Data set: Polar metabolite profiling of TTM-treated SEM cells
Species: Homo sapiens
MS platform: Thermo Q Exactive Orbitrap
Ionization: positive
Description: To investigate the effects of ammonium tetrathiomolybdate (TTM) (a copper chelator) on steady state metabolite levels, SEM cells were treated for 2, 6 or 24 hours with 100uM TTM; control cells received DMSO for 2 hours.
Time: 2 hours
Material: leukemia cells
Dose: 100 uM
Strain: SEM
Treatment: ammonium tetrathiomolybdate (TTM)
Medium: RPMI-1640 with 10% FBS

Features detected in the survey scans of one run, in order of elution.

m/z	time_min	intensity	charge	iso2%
301.017	13.25	1.2e5	-	-
279.035	13.25	9.5e4	-	-
319.162	13.25	9.2e4	-	-
160.076	13.33	1.1e5	-	-
309.047	13.35	9.2e4	-	-
157.170	13.37	1.9e5	-	-
255.098	13.39	1.3e5	-	-
227.103	13.41	8.0e5	1	-
331.028	13.41	1.5e5	-	-
289.140	13.42	6.0e5	1	-
392.120	13.42	8.3e4	-	-
185.165	13.42	7.9e4	-	-
257.114	13.54	2.8e5	-	-
287.124	13.54	1.0e5	-	-
286.056	13.60	3.3e5	-	-
258.061	13.60	2.4e5	-	-
341.219	13.60	1.0e5	-	-
382.016	13.60	9.6e4	-	-
142.123	13.60	8.0e4	-	-
665.131	13.62	8.2e5	1	5
380.131	13.62	6.1e5	1	-
276.072	13.62	4.0e5	1	-
366.042	13.62	3.7e5	-	-
194.045	13.62	3.0e5	-	-
212.056	13.62	2.2e5	-	-
425.141	13.62	1.5e5	-	-
555.149	13.62	1.4e5	-	-
385.074	13.62	1.0e5	-	-
422.037	13.62	8.0e4	-	-
388.024	13.62	7.7e4	-	-
240.051	13.62	7.7e4	-	-
492.184	13.62	7.6e4	-	-
166.050	13.64	7.6e4	-	-
212.213	13.66	4.4e5	-	-
246.182	13.68	2.7e5	-	-
373.161	13.68	1.5e5	-	-
297.193	13.68	1.2e5	-	-
317.110	13.76	9.0e4	-	-
129.103	13.78	9.2e4	-	-
317.062	13.90	1.3e5	-	-
130.087	13.92	7.9e5	1	-
176.092	13.92	2.7e5	-	-
154.124	13.92	1.7e5	-	-
90.095	13.92	8.9e4	-	-
84.081	13.92	8.3e4	-	-
128.071	14.02	9.7e4	-	-
275.124	14.16	2.9e5	-	-
189.088	14.16	1.5e5	-	-
203.103	14.16	7.7e4	-	-
175.110	14.27	1.8e5	-	-
123.081	14.31	9.8e4	-	-
175.108	14.33	1.3e5	-	-
70.065	14.35	1.5e5	-	-
177.123	14.37	2.4e5	-	-
305.135	14.39	2.5e5	-	-
157.109	14.41	9.0e4	-	-
386.208	14.41	8.8e4	-	-
158.093	14.43	6.1e5	-	-
197.102	14.43	5.4e5	1	-
184.131	14.43	2.7e5	-	-
304.031	14.43	2.4e5	-	-
219.083	14.43	2.0e5	-	-
207.110	14.43	1.7e5	-	-
185.119	14.43	1.3e5	-	-
205.087	14.43	1.2e5	-	-
122.085	14.43	1.1e5	-	-
272.145	14.43	9.8e4	-	-
438.380	14.43	8.2e4	-	-
302.244	14.43	7.8e4	-	-
184.125	14.45	8.2e5	-	-
130.098	14.45	5.3e5	-	-
116.071	14.45	4.7e5	-	-
243.098	14.45	1.3e5	-	-
198.150	14.45	1.3e5	-	-
326.013	14.45	1.1e5	-	-
179.091	14.45	7.8e4	-	-
175.127	14.49	3.9e5	-	-
185.136	14.49	1.2e5	-	-
185.135	14.49	9.0e4	-	-
145.109	14.49	7.9e4	-	-
175.113	14.51	3.7e5	-	-
138.106	14.51	1.6e5	-	-
253.097	14.51	1.1e5	-	-
187.132	14.51	8.8e4	-	-
153.091	14.51	8.3e4	-	-
167.104	14.53	1.4e5	-	-
127.098	14.53	1.3e5	-	-
308.280	14.57	8.0e4	-	-
102.128	14.59	8.3e5	-	-
175.132	14.59	1.1e5	-	-
185.119	14.61	1.1e5	-	-
99.056	14.61	8.7e4	-	-
293.197	14.67	8.2e4	-	-
183.077	14.88	1.2e5	-	-
189.135	14.90	2.0e5	-	-
205.083	15.42	1.3e5	-	-
180.110	15.50	7.5e4	-	-
113.075	15.64	8.6e4	-	-
312.229	15.68	8.4e4	-	-
96.045	15.70	1.3e5	-	-
391.962	15.72	9.8e4	-	-
396.917	15.76	9.8e4	-	-
113.067	15.86	8.6e4	-	-
114.068	15.88	9.8e4	-	-
113.068	15.94	7.5e4	-	-
420.320	15.95	1.2e5	-	-
207.125	15.97	9.3e4	-	-
383.219	15.97	9.0e4	-	-
115.076	15.97	7.5e4	-	-
138.092	15.99	2.6e5	-	-
199.181	15.99	1.1e5	-	-
154.087	15.99	9.6e4	-	-
168.139	16.01	4.3e5	-	-
193.134	16.01	2.8e5	-	-
155.107	16.01	2.4e5	-	-
172.117	16.01	2.1e5	-	-
241.155	16.01	1.5e5	-	-
149.060	16.01	1.4e5	-	-
169.134	16.01	1.2e5	-	-
150.027	16.01	1.1e5	-	-
236.165	16.01	9.2e4	-	-
212.085	16.01	8.8e4	-	-
186.149	16.01	8.6e4	-	-
141.066	16.01	7.7e4	-	-
74.099	16.07	9.4e4	-	-
113.075	16.07	9.2e4	-	-
180.102	16.07	7.9e4	-	-
170.118	16.09	2.0e5	-	-
163.076	16.09	1.1e5	-	-
240.143	16.09	1.0e5	-	-
156.102	16.09	8.7e4	-	-
212.106	16.09	8.5e4	-	-
200.129	16.09	7.8e4	-	-
106.087	16.09	7.7e4	-	-
187.145	16.09	7.5e4	-	-
239.140	16.15	6.8e5	-	-
436.343	16.15	2.1e5	-	-
109.102	16.15	2.1e5	-	-
244.191	16.15	1.8e5	-	-
277.201	16.15	1.2e5	-	-
173.118	16.15	1.1e5	-	-
304.900	16.17	8.4e4	-	-
167.107	16.17	7.9e4	-	-
327.009	16.19	4.6e5	-	-
276.196	16.19	2.7e5	-	-
98.072	16.19	1.1e5	-	-
217.192	16.19	1.0e5	-	-
193.144	16.19	1.0e5	-	-
183.102	16.19	7.6e4	-	-
75.100	16.21	5.8e5	-	-
428.277	16.21	2.6e5	1	-
198.113	16.21	1.3e5	-	-
400.245	16.21	9.5e4	-	-
139.051	16.23	1.5e5	-	-
143.082	16.23	1.3e5	-	-
254.176	16.23	1.1e5	-	-
214.100	16.23	9.0e4	-	-
188.129	16.23	8.5e4	-	-
294.228	16.23	8.4e4	-	-
273.254	16.25	1.0e5	-	-
190.050	16.29	1.3e5	-	-
250.052	16.31	1.4e5	-	-
117.139	16.31	1.2e5	-	-
251.001	16.31	8.9e4	-	-
339.265	16.31	7.9e4	-	-
284.198	16.33	4.7e5	-	-
329.006	16.33	4.1e5	-	-
399.252	16.33	1.8e5	-	-
331.003	16.33	1.5e5	-	-
163.133	16.33	1.2e5	-	-
212.129	16.33	1.1e5	-	-
229.200	16.33	1.0e5	-	-
313.177	16.33	1.0e5	-	-
252.160	16.33	8.7e4	-	-
464.375	16.33	8.7e4	-	-
222.113	16.33	8.3e4	-	-
212.165	16.33	8.1e4	-	-
100.076	16.35	1.1e5	-	-
124.042	16.35	8.4e4	-	-
104.107	16.83	1.3e5	-	-
98.072	16.85	1.2e5	-	-
180.045	17.01	1.7e5	-	-
147.077	17.27	2.9e5	-	-
177.088	17.27	1.1e5	-	-
440.945	17.29	3.3e5	-	-
117.066	17.29	1.3e5	-	-
180.110	17.31	8.0e4	-	-
149.118	17.33	8.9e4	-	-
462.927	17.35	1.1e5	-	-
117.114	17.39	1.2e5	-	-
256.984	17.39	7.6e4	-	-
311.946	17.45	9.5e4	-	-
166.065	17.45	8.6e4	-	-
197.018	17.56	9.2e4	-	-
375.938	17.62	1.6e5	-	-
141.051	17.62	9.8e4	-	-
274.995	17.62	7.8e4	-	-
261.122	17.68	1.0e5	-	-
198.002	17.74	7.6e4	-	-
382.878	17.84	1.1e5	-	-
